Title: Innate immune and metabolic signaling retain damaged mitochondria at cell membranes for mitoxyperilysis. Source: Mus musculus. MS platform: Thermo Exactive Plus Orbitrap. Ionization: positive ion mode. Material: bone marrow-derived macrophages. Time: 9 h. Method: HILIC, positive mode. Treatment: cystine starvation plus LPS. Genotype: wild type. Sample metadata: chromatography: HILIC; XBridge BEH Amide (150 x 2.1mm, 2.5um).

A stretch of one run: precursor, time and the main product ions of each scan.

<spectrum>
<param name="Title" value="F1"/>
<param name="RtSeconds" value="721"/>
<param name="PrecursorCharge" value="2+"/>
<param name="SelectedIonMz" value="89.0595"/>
<masses>55.9347 58.0290 72.0808 72.9371 74.9976 75.4960 77.9987 84.5013 87.0040 89.0596 90.9477 96.0092 99.9480 108.9582</masses>
<heights>7.2 5.8 11.7 31.3 12.8 13.2 5.5 6.7 100.0 31.0 27.4 11.4 6.8 19.4</heights>
</spectrum>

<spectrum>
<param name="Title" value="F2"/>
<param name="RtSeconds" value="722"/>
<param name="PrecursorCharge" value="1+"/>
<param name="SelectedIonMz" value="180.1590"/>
<masses>133.9536 134.9422 156.9697 158.8137 169.1029 180.1575</masses>
<heights>28.7 18.3 100.0 18.5 20.2 20.3</heights>
</spectrum>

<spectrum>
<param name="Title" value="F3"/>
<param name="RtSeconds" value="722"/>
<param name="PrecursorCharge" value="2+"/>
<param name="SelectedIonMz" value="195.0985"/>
<masses>59.0606 68.9625 89.0596 109.9890 121.1010 127.9996 130.9628 148.9734 153.9788 171.9893</masses>
<heights>18.5 5.8 19.4 71.1 4.2 24.3 52.7 100.0 75.5 64.9</heights>
</spectrum>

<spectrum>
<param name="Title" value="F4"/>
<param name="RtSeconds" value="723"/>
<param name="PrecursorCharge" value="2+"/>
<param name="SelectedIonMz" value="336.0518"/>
<masses>58.0653 58.5891 59.7310 81.0700 84.0807 86.7285 92.3855 102.0914 107.8197 123.1167 128.3508 137.2840 140.1434 154.4028 161.5442 194.3498 202.1073 210.2763 216.9779 224.1091 318.7973 341.7388</masses>
<heights>100.0 13.5 12.4 24.3 16.6 13.1 14.3 71.5 14.1 69.5 14.4 15.4 58.7 14.2 18.4 16.1 26.0 15.1 26.4 14.6 17.5 20.6</heights>
</spectrum>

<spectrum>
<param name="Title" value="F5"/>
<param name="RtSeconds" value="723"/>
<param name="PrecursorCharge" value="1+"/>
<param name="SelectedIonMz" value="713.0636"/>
<masses>71.0370 88.0635 177.0434 179.0404 181.0374 283.0491 285.0466 287.0437 338.0495</masses>
<heights>16.6 7.6 88.7 100.0 21.2 7.5 14.6 9.1 5.5</heights>
</spectrum>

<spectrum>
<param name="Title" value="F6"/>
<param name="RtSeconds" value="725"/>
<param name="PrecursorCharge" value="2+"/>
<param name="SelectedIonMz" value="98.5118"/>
<masses>56.9651 57.0450 72.9371 75.4960 77.9987 81.0447 87.0040 90.9476 96.0092 108.9583 113.9637 116.9858 131.9742</masses>
<heights>13.9 12.9 8.6 5.5 8.6 7.8 100.0 8.0 17.5 5.5 43.8 4.9 27.0</heights>
</spectrum>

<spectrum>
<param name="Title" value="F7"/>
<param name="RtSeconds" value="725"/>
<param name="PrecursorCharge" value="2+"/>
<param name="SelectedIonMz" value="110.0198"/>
<masses>77.9987 87.0040 96.0092 113.9636</masses>
<heights>7.7 100.0 19.8 20.1</heights>
</spectrum>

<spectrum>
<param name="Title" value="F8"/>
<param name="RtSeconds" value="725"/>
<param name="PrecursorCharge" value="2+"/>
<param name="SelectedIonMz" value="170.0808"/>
<masses>59.0606 68.0495 70.0652 111.0916 112.0756 134.0600 152.0705 170.0811</masses>
<heights>6.4 7.7 14.0 100.0 4.2 7.0 40.7 8.1</heights>
</spectrum>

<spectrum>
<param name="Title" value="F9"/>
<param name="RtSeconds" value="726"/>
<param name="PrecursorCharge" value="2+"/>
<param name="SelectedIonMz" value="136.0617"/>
<masses>119.0351 136.0617</masses>
<heights>1.2 100.0</heights>
</spectrum>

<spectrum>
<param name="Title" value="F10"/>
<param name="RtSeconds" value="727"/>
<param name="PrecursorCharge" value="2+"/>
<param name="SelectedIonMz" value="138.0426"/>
<masses>95.0433 111.0380 120.0385 138.0431</masses>
<heights>3.3 3.4 4.4 100.0</heights>
</spectrum>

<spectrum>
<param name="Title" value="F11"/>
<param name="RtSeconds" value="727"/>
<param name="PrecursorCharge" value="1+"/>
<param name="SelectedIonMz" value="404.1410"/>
<masses>136.0618 268.1035</masses>
<heights>100.0 7.2</heights>
</spectrum>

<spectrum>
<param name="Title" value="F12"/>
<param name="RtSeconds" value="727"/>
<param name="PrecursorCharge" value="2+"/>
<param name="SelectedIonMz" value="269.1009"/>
<masses>136.0617 137.0590 137.0651</masses>
<heights>100.0 29.2 93.6</heights>
</spectrum>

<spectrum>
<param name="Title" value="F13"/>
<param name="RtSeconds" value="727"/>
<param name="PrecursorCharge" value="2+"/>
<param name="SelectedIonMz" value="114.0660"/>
<masses>72.0444 72.9371 86.0712 90.9476 104.0817 114.0661</masses>
<heights>1.4 6.2 11.5 2.3 0.9 100.0</heights>
</spectrum>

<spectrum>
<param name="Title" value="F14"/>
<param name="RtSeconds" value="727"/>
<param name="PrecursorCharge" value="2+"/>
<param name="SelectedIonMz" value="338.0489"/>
<masses>58.0653 59.0493 71.0371 73.0342 81.0698 83.0491 94.9296 96.9950 97.8774 111.0916 114.0373 154.0862 155.0893 160.0427 169.1335 182.0814 183.0846 187.1437 213.6798 256.2635 281.9624 358.8957</masses>
<heights>84.9 16.2 77.8 16.8 17.2 27.2 16.3 31.7 16.5 85.1 22.7 31.7 28.6 25.5 37.2 89.6 100.0 17.6 16.9 31.9 17.6 17.6</heights>
</spectrum>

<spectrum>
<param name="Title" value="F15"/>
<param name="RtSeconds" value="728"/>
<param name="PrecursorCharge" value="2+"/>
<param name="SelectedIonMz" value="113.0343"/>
<masses>70.0288 95.0239 95.0603 96.0079 113.0345</masses>
<heights>28.1 2.1 2.2 16.1 100.0</heights>
</spectrum>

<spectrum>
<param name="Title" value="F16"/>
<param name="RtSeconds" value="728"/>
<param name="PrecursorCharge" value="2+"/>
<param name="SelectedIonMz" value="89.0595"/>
<masses>55.9347 58.0290 72.0807 72.9371 74.9976 75.4961 77.9987 84.0029 84.5013 86.5055 87.0040 89.0596 90.9476 96.0093 99.9479 108.9582</masses>
<heights>4.9 4.5 7.8 27.9 9.6 12.8 9.0 4.4 6.9 4.0 100.0 26.9 30.7 13.4 8.9 22.4</heights>
</spectrum>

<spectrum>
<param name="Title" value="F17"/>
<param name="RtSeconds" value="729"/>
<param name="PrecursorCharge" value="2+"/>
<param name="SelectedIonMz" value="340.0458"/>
<masses>58.0653 71.0371 73.0340 112.0504 113.0474 113.0538 114.0661 115.0695 118.0863 121.7681 134.8723 137.7091 149.2501 150.2495 179.0398 191.0643 193.1541 200.0227 215.6731 250.3460 250.5614 311.7093</masses>
<heights>7.0 25.5 12.2 100.0 12.2 40.8 63.3 26.0 11.5 6.2 6.8 6.5 6.7 6.6 6.2 11.5 7.0 6.4 6.1 6.5 7.7 6.9</heights>
</spectrum>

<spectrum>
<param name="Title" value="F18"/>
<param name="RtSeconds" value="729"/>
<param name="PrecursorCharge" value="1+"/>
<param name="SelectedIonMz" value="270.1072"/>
<masses>136.0617 137.0589 137.0650 138.0621 138.0684</masses>
<heights>100.0 10.6 33.6 10.4 11.6</heights>
</spectrum>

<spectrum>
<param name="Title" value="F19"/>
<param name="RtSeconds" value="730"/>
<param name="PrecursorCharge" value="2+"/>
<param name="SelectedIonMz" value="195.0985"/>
<masses>59.0606 68.9626 89.0596 109.9890 111.9684 125.0360 127.9996 130.9629 148.9734 153.9789 159.7262 163.5915 171.9894 178.0857 214.3667</masses>
<heights>9.3 8.8 21.3 78.3 4.7 5.1 29.2 55.7 100.0 77.2 4.3 4.1 88.1 4.6 4.3</heights>
</spectrum>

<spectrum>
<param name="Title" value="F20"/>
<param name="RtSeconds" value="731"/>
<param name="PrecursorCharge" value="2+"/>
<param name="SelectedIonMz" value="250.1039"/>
<masses>58.0653 106.0863 107.0896 108.0902 114.0662 136.0618 172.0425 233.1730</masses>
<heights>15.1 11.1 5.0 4.5 100.0 10.9 4.4 4.0</heights>
</spectrum>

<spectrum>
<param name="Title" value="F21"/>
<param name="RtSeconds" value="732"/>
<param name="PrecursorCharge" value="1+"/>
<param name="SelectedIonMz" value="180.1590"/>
<masses>74.0345 84.9443 108.9493 124.1536 156.9695</masses>
<heights>61.4 55.1 55.2 74.8 100.0</heights>
</spectrum>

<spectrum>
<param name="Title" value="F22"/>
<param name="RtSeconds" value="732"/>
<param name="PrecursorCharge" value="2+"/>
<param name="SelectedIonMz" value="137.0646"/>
<masses>94.0399 110.0349 119.0352</masses>
<heights>70.5 100.0 87.9</heights>
</spectrum>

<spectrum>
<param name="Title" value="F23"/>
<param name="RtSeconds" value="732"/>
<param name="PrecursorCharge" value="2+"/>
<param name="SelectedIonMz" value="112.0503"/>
<masses>69.0448 70.0651 70.9419 70.9579 88.9523 88.9684 89.0019 94.0399 95.0239 98.0072 112.0505</masses>
<heights>3.6 0.6 0.7 2.3 0.8 1.4 1.1 0.8 9.0 1.2 100.0</heights>
</spectrum>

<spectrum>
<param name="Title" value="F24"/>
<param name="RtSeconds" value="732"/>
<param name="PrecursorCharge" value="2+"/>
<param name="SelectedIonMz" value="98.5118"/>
<masses>56.9651 57.0450 72.9371 77.9988 81.0447 87.0040 90.9476 96.0092 108.9583 113.9637 116.9858 131.9742</masses>
<heights>15.6 13.4 7.4 11.6 5.2 100.0 9.1 12.5 8.4 42.9 7.4 21.9</heights>
</spectrum>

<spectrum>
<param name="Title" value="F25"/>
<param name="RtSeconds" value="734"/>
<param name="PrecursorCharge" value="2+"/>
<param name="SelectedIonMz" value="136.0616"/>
<masses>119.0351 136.0618</masses>
<heights>1.8 100.0</heights>
</spectrum>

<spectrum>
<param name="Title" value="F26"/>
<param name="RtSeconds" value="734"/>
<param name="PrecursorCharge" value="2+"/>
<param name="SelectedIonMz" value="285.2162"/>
<masses>58.0654 82.0651 98.0964 110.0964 112.1120 140.1433 168.1382 285.2173</masses>
<heights>100.0 7.4 8.6 14.2 5.1 98.7 10.9 5.9</heights>
</spectrum>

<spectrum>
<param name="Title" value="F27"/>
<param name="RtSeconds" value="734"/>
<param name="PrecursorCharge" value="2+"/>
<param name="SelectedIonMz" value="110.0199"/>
<masses>77.9987 87.0040 96.0092 113.9636</masses>
<heights>14.6 100.0 13.4 22.2</heights>
</spectrum>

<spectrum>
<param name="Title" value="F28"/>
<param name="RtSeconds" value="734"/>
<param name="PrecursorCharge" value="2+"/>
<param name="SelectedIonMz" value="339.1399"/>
<masses>112.0505 114.0662 190.0610 208.0716 226.0819</masses>
<heights>100.0 60.9 20.9 6.7 6.1</heights>
</spectrum>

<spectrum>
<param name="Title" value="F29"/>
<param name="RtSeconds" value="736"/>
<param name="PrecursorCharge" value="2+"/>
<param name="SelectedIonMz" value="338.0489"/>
<masses>57.0701 58.0654 59.0605 71.0370 72.3312 73.0341 83.0491 96.9951 111.0916 114.0374 154.0864 155.0897 158.5817 160.0429 169.1338 177.0437 181.1989 182.0813 183.0846 193.3334 242.8900 249.2739</masses>
<heights>28.1 28.7 36.2 81.1 20.6 27.2 21.2 43.0 100.0 30.9 27.7 35.1 20.8 25.0 24.4 22.1 20.7 94.6 88.9 21.3 20.8 23.3</heights>
</spectrum>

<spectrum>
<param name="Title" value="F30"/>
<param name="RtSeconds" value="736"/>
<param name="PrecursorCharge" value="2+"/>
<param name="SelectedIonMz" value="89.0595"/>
<masses>55.9346 58.0289 72.0444 72.9371 74.9976 75.4961 77.9987 84.5012 86.5055 87.0040 89.0596 90.9476 96.0093 99.9481 108.9582</masses>
<heights>8.3 7.0 6.0 28.9 10.7 17.8 13.8 7.0 5.9 100.0 49.6 29.8 11.6 5.0 24.1</heights>
</spectrum>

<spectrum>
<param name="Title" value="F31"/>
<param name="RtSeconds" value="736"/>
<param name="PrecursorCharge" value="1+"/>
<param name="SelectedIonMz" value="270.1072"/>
<masses>136.0618 137.0589 137.0650 138.0621 138.0684 270.1087</masses>
<heights>100.0 10.8 33.0 10.3 12.5 4.1</heights>
</spectrum>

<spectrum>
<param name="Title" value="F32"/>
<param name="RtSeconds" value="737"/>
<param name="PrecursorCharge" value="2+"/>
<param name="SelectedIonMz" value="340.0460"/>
<masses>112.0505 113.0475 113.0538 114.0662 115.0632 115.0695 190.0610 191.0645</masses>
<heights>100.0 7.5 42.9 60.7 7.1 33.5 12.0 21.0</heights>
</spectrum>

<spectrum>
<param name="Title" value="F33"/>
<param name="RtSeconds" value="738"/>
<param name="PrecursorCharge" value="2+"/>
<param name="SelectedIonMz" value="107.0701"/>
<masses>63.0442 89.0597 107.0703</masses>
<heights>13.1 100.0 4.6</heights>
</spectrum>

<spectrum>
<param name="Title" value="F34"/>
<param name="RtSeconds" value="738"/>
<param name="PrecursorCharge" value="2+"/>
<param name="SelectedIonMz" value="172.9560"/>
<masses>90.9032 108.9137 131.9297 149.9403 167.9507</masses>
<heights>37.6 8.9 47.8 100.0 5.8</heights>
</spectrum>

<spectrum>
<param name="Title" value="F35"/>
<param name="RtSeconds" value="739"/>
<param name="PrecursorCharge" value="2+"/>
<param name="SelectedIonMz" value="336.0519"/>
<masses>50.5765 58.0653 60.2611 62.7678 63.5335 70.1455 71.0370 77.0016 78.1885 81.0698 91.7640 97.8651 126.0222 127.0728 154.2811 154.6415 168.0993 177.0439 216.9769 224.1615 279.4543 304.4562</masses>
<heights>7.1 15.9 7.0 10.4 7.5 9.2 22.4 8.6 8.1 13.3 7.5 9.3 21.0 12.9 10.7 9.3 64.7 10.6 11.5 100.0 9.9 12.9</heights>
</spectrum>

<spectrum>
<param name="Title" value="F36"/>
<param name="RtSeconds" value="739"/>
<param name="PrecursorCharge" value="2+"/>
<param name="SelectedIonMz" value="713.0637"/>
<masses>71.0370 88.0635 177.0434 179.0405 181.0374 283.0495 285.0465 287.0440 338.0506 340.0461</masses>
<heights>15.1 7.4 83.2 100.0 19.1 9.2 20.9 7.5 6.6 5.6</heights>
</spectrum>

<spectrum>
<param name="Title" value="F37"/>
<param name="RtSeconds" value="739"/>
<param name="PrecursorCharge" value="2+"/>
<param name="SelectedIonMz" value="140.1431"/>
<masses>58.0654 98.9753 116.9719 140.1434</masses>
<heights>100.0 4.0 10.9 31.1</heights>
</spectrum>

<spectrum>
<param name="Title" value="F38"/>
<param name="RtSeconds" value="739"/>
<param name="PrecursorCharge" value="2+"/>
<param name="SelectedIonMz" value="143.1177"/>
<masses>59.0606 69.0700 70.0732 71.0604 84.0807 85.0647 96.0807 102.0913 125.1073 143.1179</masses>
<heights>3.9 1.5 1.3 6.4 3.3 1.2 3.5 2.5 23.9 100.0</heights>
</spectrum>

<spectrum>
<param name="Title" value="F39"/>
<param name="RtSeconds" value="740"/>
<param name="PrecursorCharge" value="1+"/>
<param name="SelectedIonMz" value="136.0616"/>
<masses>119.0352 136.0618</masses>
<heights>1.5 100.0</heights>
</spectrum>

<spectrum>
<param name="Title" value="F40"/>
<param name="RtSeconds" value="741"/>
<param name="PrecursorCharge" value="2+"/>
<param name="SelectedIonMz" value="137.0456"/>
<masses>94.0399 110.0349 119.0352 137.0458</masses>
<heights>0.9 1.4 1.2 100.0</heights>
</spectrum>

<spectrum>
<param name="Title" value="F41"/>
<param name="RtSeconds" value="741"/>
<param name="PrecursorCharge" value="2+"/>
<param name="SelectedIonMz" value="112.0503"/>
<masses>69.0448 69.0529 70.9418 70.9579 88.9525 88.9684 89.0019 94.0399 95.0239 98.0072 112.0505</masses>
<heights>3.8 0.6 0.8 2.2 0.5 1.1 1.0 1.0 8.8 1.0 100.0</heights>
</spectrum>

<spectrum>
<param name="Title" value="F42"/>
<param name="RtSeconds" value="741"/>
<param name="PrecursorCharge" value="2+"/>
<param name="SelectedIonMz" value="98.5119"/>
<masses>56.9651 57.0450 72.9370 77.9986 81.0446 87.0040 90.9475 96.0092 108.9582 113.9637 116.9858 131.9742 134.9964</masses>
<heights>26.2 14.9 9.5 14.8 7.1 100.0 8.6 12.0 7.8 63.2 7.9 27.3 8.0</heights>
</spectrum>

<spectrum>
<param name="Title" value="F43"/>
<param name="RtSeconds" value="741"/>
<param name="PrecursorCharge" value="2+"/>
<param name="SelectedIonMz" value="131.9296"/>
<masses>62.9292 86.0964 90.9032 108.9138 121.9661 126.9243 131.9298 149.9404</masses>
<heights>8.1 4.2 100.0 18.6 8.6 5.4 9.9 22.9</heights>
</spectrum>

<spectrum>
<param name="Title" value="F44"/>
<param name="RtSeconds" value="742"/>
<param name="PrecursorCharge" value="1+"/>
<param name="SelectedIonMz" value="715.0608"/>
<masses>71.0371 73.0340 88.0636 177.0434 179.0405 181.0375 285.0468 287.0433 338.0501</masses>
<heights>14.2 5.5 5.8 54.2 100.0 33.9 11.3 13.2 5.0</heights>
</spectrum>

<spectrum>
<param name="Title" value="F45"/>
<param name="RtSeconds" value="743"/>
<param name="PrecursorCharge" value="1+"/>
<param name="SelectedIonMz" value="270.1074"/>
<masses>136.0618 137.0589 137.0651 138.0621 138.0684</masses>
<heights>100.0 9.9 31.8 9.9 11.3</heights>
</spectrum>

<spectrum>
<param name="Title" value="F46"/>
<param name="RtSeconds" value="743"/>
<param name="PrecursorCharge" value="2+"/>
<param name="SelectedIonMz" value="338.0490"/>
<masses>59.0606 71.0371 73.0341 82.6948 96.9952 98.5538 111.0917 114.0372 128.8998 148.6409 151.3614 153.2452 154.0862 155.0896 160.0427 169.1340 177.0439 179.0409 182.0811 183.0847 256.2635 325.8483</masses>
<heights>71.7 72.1 23.3 17.0 19.5 15.0 31.4 21.1 14.6 15.1 14.8 16.9 28.1 15.5 35.2 16.5 15.8 20.6 78.3 100.0 27.9 17.2</heights>
</spectrum>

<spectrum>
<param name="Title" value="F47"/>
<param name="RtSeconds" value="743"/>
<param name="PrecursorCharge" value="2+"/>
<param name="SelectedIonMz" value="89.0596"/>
<masses>55.9346 72.0443 72.0807 72.9371 74.9975 75.4960 77.9988 84.0029 84.5012 87.0040 89.0596 90.9476 96.0092 99.9479 108.9582</masses>
<heights>6.5 6.0 7.5 33.5 7.9 12.2 10.8 5.5 5.4 100.0 40.9 33.1 10.6 8.1 25.6</heights>
</spectrum>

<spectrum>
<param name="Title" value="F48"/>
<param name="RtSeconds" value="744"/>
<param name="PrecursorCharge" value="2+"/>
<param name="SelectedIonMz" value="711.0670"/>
<masses>71.0371 88.0636 177.0435 179.0405 181.0374 283.0492 285.0464 338.0495</masses>
<heights>17.6 8.7 100.0 68.6 7.5 11.1 15.8 4.8</heights>
</spectrum>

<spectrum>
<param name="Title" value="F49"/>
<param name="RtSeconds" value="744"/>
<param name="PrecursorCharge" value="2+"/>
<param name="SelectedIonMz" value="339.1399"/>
<masses>112.0505 114.0661 190.0610 208.0716 226.0819</masses>
<heights>100.0 59.9 20.5 5.9 6.6</heights>
</spectrum>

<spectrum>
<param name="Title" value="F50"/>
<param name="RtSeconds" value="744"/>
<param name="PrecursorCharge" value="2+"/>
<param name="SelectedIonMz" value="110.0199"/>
<masses>77.9987 87.0040 96.0092 113.9636</masses>
<heights>12.0 100.0 12.6 20.0</heights>
</spectrum>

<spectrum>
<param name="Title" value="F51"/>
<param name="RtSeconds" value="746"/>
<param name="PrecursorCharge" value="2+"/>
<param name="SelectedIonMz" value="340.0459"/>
<masses>112.0504 113.0474 113.0538 114.0661 115.0631 115.0694 190.0611 191.0645 209.0749</masses>
<heights>100.0 7.4 40.6 62.0 7.1 23.8 9.5 19.4 6.6</heights>
</spectrum>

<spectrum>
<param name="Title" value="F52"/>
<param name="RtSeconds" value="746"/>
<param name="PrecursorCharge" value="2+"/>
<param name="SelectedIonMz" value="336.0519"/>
<masses>55.8692 67.4577 71.0371 79.1311 83.7456 85.4998 86.0279 97.2121 103.6507 115.0753 117.3012 132.3997 135.3688 144.4968 144.7699 169.0645 189.3080 213.3660 216.4444 221.5605 241.6650 244.0641</masses>
<heights>36.8 38.5 100.0 47.3 36.5 40.3 36.0 36.8 40.9 40.9 36.8 38.6 40.4 41.2 43.7 40.7 47.1 49.6 48.3 41.2 44.3 69.7</heights>
</spectrum>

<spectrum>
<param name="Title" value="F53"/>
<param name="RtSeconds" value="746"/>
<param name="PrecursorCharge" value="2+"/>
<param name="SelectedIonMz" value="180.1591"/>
<masses>54.3034 58.3539 59.1304 62.2904 69.1375 71.5495 73.3296 82.8786 83.6838 90.9018 94.8215 97.9912 101.4722 112.1926 113.7057 115.4856 116.2651 149.1512 152.7984 156.9693 182.2002 183.7742</masses>
<heights>16.9 19.2 20.5 17.5 22.4 21.8 20.5 20.0 19.7 30.2 23.6 19.9 18.4 23.9 22.4 25.0 21.9 28.7 23.5 100.0 22.4 23.7</heights>
</spectrum>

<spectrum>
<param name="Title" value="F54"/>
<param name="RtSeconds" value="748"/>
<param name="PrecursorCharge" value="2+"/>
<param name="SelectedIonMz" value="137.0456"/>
<masses>94.0399 110.0348 119.0352 137.0458</masses>
<heights>1.1 1.6 1.0 100.0</heights>
</spectrum>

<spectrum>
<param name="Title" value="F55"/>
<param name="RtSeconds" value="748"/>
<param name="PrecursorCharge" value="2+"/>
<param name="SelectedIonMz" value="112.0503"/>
<masses>69.0448 70.9418 70.9579 88.9683 89.0019 94.0398 95.0239 98.0071 112.0504</masses>
<heights>3.7 0.7 1.7 0.8 0.8 1.0 8.9 0.7 100.0</heights>
</spectrum>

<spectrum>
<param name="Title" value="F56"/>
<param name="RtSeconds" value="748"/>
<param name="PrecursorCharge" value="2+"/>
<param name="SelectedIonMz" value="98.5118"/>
<masses>56.9650 57.0450 72.9371 77.9987 87.0040 90.9476 96.0093 108.9583 113.9636 116.9860 131.9742</masses>
<heights>16.0 16.6 10.8 9.2 100.0 12.3 23.4 8.3 47.2 7.9 31.8</heights>
</spectrum>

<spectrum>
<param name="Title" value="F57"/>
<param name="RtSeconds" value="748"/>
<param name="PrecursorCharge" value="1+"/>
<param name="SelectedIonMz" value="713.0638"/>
<masses>71.0370 73.0340 88.0634 177.0434 179.0405 181.0375 283.0492 285.0461 287.0436 338.0496 340.0464</masses>
<heights>17.0 4.1 9.4 91.2 100.0 25.3 6.2 17.5 10.6 5.3 5.8</heights>
</spectrum>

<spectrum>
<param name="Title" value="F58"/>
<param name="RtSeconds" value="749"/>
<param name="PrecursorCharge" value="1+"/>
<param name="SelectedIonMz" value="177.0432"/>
<masses>94.8987 94.9011 118.9672 135.9261 136.0617 153.9368 171.9471</masses>
<heights>4.8 4.4 10.1 52.6 30.6 100.0 10.0</heights>
</spectrum>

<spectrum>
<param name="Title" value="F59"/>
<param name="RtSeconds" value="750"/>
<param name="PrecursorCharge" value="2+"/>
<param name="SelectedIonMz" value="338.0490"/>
<masses>58.0653 71.0371 73.0340 83.0489 96.1459 96.9952 111.0917 116.1813 128.2663 130.5182 141.2871 154.0863 155.0897 155.5175 160.0428 164.5891 175.6350 182.0814 183.0845 190.0266 209.3353 256.2638</masses>
<heights>32.4 100.0 22.1 14.6 14.8 21.9 20.4 18.4 22.3 14.9 16.6 33.3 34.1 14.6 22.5 15.9 16.9 65.1 60.6 16.4 17.3 24.8</heights>
</spectrum>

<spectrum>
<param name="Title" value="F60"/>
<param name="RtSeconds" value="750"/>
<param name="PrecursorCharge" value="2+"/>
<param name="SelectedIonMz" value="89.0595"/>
<masses>55.9346 58.0290 72.0444 72.9371 74.9977 75.4960 77.9987 84.0029 84.5013 87.0040 89.0597 90.9476 96.0092 99.9480 108.9583</masses>
<heights>7.8 8.4 4.0 38.7 14.5 14.0 13.8 7.9 10.3 100.0 58.2 34.1 9.1 11.5 23.6</heights>
</spectrum>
